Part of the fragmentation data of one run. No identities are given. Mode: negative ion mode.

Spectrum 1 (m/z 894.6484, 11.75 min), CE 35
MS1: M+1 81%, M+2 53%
102.898 62%;
121.114 52%;
223.984 77%;
226.941 96%;
322.820 74%;
329.316 80%;
418.441 94%;
591.349 100%

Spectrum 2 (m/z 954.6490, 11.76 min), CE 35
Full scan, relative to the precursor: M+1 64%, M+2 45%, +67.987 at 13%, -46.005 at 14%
107.845 4%;
133.996 3%;
169.822 4%;
243.225 4%;
269.283 5%;
342.304 5%;
510.551 5%;
526.422 5%;
647.215 6%;
777.543 46%;
819.581 24%;
909.645 100%

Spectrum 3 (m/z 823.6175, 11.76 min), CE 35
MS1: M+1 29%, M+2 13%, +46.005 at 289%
376.664 24%;
417.991 20%;
440.500 20%;
545.147 20%;
567.930 19%;
645.494 21%;
666.383 26%;
777.535 100%;
800.458 24%

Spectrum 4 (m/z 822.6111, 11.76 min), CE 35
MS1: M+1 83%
89.112 47%;
107.049 62%;
109.052 51%;
176.109 81%;
196.836 86%;
215.084 82%;
217.923 81%;
228.799 81%;
279.846 90%;
309.949 85%;
756.186 100%

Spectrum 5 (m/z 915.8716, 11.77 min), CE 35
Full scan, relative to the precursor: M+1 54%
129.900 9%;
157.185 13%;
167.893 12%;
327.654 11%;
367.356 55%;
496.519 13%;
505.974 12%;
544.166 12%;
547.507 60%;
737.604 13%;
915.872 100%

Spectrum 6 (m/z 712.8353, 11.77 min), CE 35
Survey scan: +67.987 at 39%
112.986 12%;
174.956 69%;
196.846 14%;
199.190 13%;
304.914 100%;
327.886 15%;
372.903 23%;
440.888 16%;
488.753 12%;
584.817 16%

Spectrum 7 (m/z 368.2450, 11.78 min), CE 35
68.902 35%;
80.024 37%;
98.112 37%;
200.961 39%;
257.778 38%;
296.096 60%;
324.090 100%;
354.681 42%

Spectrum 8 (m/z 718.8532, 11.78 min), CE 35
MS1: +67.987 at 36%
174.956 100%;
242.944 62%;
247.815 22%;
310.931 38%;
378.919 37%;
538.653 22%;
637.701 25%;
672.361 32%

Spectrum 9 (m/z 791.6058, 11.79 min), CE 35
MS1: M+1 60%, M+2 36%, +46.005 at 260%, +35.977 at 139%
108.953 7%;
112.897 8%;
136.019 8%;
166.136 9%;
208.049 10%;
222.077 9%;
222.936 10%;
371.976 11%;
563.470 17%;
627.519 42%;
655.549 94%;
745.599 100%;
746.480 12%

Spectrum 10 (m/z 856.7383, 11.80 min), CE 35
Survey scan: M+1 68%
175.039 12%;
252.744 13%;
255.156 14%;
270.907 13%;
282.278 16%;
311.381 15%;
324.288 23%;
326.099 14%;
571.261 15%;
582.298 14%;
591.243 15%;
766.885 14%;
810.732 100%

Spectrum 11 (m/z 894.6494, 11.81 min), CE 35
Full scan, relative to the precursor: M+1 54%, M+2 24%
115.954 65%;
155.109 57%;
159.859 69%;
404.233 84%;
450.912 74%;
848.622 100%

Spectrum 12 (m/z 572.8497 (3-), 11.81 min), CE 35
156.236 5%;
164.926 27%;
173.407 100%;
174.955 25%;
175.407 6%;
192.801 7%;
199.106 6%;
216.358 6%;
232.913 33%;
236.614 8%;
242.942 14%;
244.007 7%;
260.599 7%;
300.901 25%;
309.255 6%;
310.931 7%;
368.888 38%;
436.873 12%;
526.337 12%;
595.350 9%;
621.042 8%;
688.516 7%;
981.365 7%;
1112.860 7%;
1143.952 8%;
1552.066 8%

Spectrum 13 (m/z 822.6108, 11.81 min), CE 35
160.118 64%;
283.213 82%;
382.294 76%;
687.007 75%;
747.570 100%

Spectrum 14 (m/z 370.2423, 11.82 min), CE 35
112.985 100%;
118.052 38%;
140.956 46%;
354.079 41%

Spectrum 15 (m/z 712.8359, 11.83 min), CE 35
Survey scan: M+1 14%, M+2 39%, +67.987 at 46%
95.914 10%;
98.020 10%;
174.956 49%;
304.915 100%;
372.903 33%;
440.890 17%;
637.486 12%

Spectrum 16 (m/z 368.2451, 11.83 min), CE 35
61.911 30%;
136.122 28%;
224.076 56%;
296.097 48%;
299.796 30%;
324.091 100%;
334.804 33%

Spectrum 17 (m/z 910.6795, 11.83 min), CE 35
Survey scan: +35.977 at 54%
105.903 50%;
139.831 61%;
163.867 65%;
249.764 65%;
296.978 88%;
499.398 90%;
581.958 100%;
773.832 93%

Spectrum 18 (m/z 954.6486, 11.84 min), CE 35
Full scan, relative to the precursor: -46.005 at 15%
108.057 3%;
113.895 3%;
144.178 4%;
152.037 4%;
156.071 5%;
338.400 5%;
350.380 6%;
776.550 7%;
777.544 47%;
802.573 9%;
819.582 31%;
819.663 6%;
849.581 7%;
891.628 7%;
909.646 100%

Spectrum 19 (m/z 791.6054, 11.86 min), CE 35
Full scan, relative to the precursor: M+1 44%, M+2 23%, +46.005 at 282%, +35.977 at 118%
115.125 10%;
120.025 12%;
120.961 11%;
143.120 13%;
196.002 14%;
211.918 13%;
247.288 13%;
325.985 16%;
328.010 17%;
374.204 14%;
627.520 36%;
655.550 100%;
745.601 85%

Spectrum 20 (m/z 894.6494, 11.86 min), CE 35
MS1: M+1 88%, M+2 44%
115.923 45%;
142.830 62%;
154.987 65%;
158.158 65%;
231.959 75%;
302.044 85%;
421.356 83%;
483.450 90%;
518.901 91%;
586.861 100%

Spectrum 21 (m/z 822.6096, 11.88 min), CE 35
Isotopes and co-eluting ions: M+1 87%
101.850 60%;
108.133 60%;
176.856 100%;
234.111 95%

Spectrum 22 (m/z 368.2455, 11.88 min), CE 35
109.842 29%;
113.980 33%;
162.067 26%;
162.890 32%;
199.044 28%;
224.076 68%;
238.816 28%;
258.810 30%;
324.092 100%

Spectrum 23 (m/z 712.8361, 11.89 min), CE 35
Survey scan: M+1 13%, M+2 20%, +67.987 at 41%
91.931 12%;
174.956 77%;
233.052 14%;
304.915 100%;
345.332 17%;
372.903 38%;
440.891 24%;
465.458 14%;
508.877 16%;
673.715 14%

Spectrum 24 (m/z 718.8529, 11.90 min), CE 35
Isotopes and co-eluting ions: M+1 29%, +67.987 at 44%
120.047 23%;
174.957 100%;
207.007 21%;
233.785 20%;
242.944 52%;
310.931 25%;
378.920 50%;
461.437 22%;
496.448 24%;
525.029 22%;
582.803 21%

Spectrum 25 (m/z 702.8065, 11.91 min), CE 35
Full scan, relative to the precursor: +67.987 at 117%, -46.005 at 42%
93.063 35%;
174.956 67%;
233.014 47%;
294.885 72%;
304.914 100%;
342.750 34%;
422.160 39%;
478.431 40%

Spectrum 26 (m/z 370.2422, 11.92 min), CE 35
68.995 37%;
77.942 37%;
100.113 40%;
112.985 100%;
148.995 31%;
244.169 34%

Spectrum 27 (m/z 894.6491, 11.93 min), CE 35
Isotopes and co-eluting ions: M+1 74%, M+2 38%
172.199 65%;
178.143 64%;
182.146 65%;
185.934 68%;
379.071 77%;
813.100 100%;
817.706 80%

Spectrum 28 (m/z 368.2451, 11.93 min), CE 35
72.961 38%;
81.970 36%;
94.122 41%;
185.913 42%;
194.042 36%;
224.077 69%;
231.747 40%;
296.097 55%;
303.669 39%;
324.092 100%;
359.105 38%

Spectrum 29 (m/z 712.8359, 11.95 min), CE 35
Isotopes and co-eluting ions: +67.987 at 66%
93.908 12%;
159.020 13%;
174.956 71%;
188.886 14%;
188.895 13%;
214.838 13%;
237.011 13%;
240.864 11%;
304.915 100%;
320.678 16%;
372.901 22%;
440.889 25%;
583.825 14%

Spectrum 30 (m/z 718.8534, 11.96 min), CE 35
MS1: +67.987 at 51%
146.961 26%;
174.949 26%;
174.957 87%;
242.944 100%;
263.778 29%;
310.931 54%;
378.919 44%;
439.804 30%;
450.506 25%;
477.479 30%

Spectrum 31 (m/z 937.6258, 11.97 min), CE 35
108.072 5%;
142.961 6%;
161.058 6%;
195.031 7%;
202.039 6%;
265.905 7%;
307.989 7%;
424.940 8%;
438.960 8%;
573.193 7%;
760.526 14%;
892.622 100%

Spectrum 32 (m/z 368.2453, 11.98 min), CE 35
61.955 19%;
84.947 24%;
165.942 28%;
224.076 62%;
260.154 23%;
267.221 26%;
324.091 100%;
334.281 29%

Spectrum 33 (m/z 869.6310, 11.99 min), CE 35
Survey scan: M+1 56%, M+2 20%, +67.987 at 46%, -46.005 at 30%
121.841 49%;
130.831 61%;
134.022 57%;
170.938 64%;
321.789 87%;
432.191 100%;
454.863 95%;
456.252 85%;
508.711 85%;
584.385 87%;
632.024 77%;
758.964 82%

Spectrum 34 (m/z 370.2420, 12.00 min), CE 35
62.985 39%;
68.995 45%;
112.985 100%;
131.110 32%

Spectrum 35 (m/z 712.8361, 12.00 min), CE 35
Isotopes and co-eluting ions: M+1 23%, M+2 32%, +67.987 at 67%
102.050 16%;
161.938 15%;
174.956 81%;
195.191 16%;
262.728 14%;
304.915 100%;
372.901 33%;
440.888 21%;
537.210 19%

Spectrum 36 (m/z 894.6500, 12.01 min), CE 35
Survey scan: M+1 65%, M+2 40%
108.903 54%;
133.981 54%;
171.846 68%;
248.250 77%;
414.290 71%;
434.330 83%;
654.423 85%;
665.514 100%;
805.490 92%

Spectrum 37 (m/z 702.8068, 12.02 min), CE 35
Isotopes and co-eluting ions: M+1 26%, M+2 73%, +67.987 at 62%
84.038 39%;
153.115 38%;
164.927 69%;
174.956 100%;
294.887 57%;
302.672 38%;
304.915 55%;
362.872 67%;
370.320 44%;
372.903 43%;
434.414 36%;
457.935 52%

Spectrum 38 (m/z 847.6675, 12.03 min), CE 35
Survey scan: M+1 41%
134.980 16%;
138.946 15%;
143.025 12%;
158.906 14%;
169.011 15%;
180.091 15%;
266.083 19%;
460.464 18%;
470.087 17%;
520.034 18%;
627.519 74%;
669.565 100%;
726.890 18%;
801.664 78%

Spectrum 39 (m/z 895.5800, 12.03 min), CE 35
116.142 19%;
139.896 20%;
190.852 30%;
212.895 26%;
338.381 34%;
502.080 29%;
664.867 32%;
849.576 100%

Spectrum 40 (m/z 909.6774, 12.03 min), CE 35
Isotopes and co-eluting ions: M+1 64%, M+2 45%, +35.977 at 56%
96.119 53%;
99.101 45%;
140.820 74%;
141.159 72%;
192.942 95%;
195.800 81%;
211.148 80%;
259.123 86%;
307.255 78%;
315.983 83%;
360.803 95%;
393.280 80%;
694.760 100%

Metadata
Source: Homo sapiens
Instrument: Obitrap ID-X Tribrid
Sample: decomposition stage: Skeletonised; time: 834 days post-mortem; method: HILIC, negative ESI, metabolomics; material: tibial bone; clinical group: deceased body donor
Dataset: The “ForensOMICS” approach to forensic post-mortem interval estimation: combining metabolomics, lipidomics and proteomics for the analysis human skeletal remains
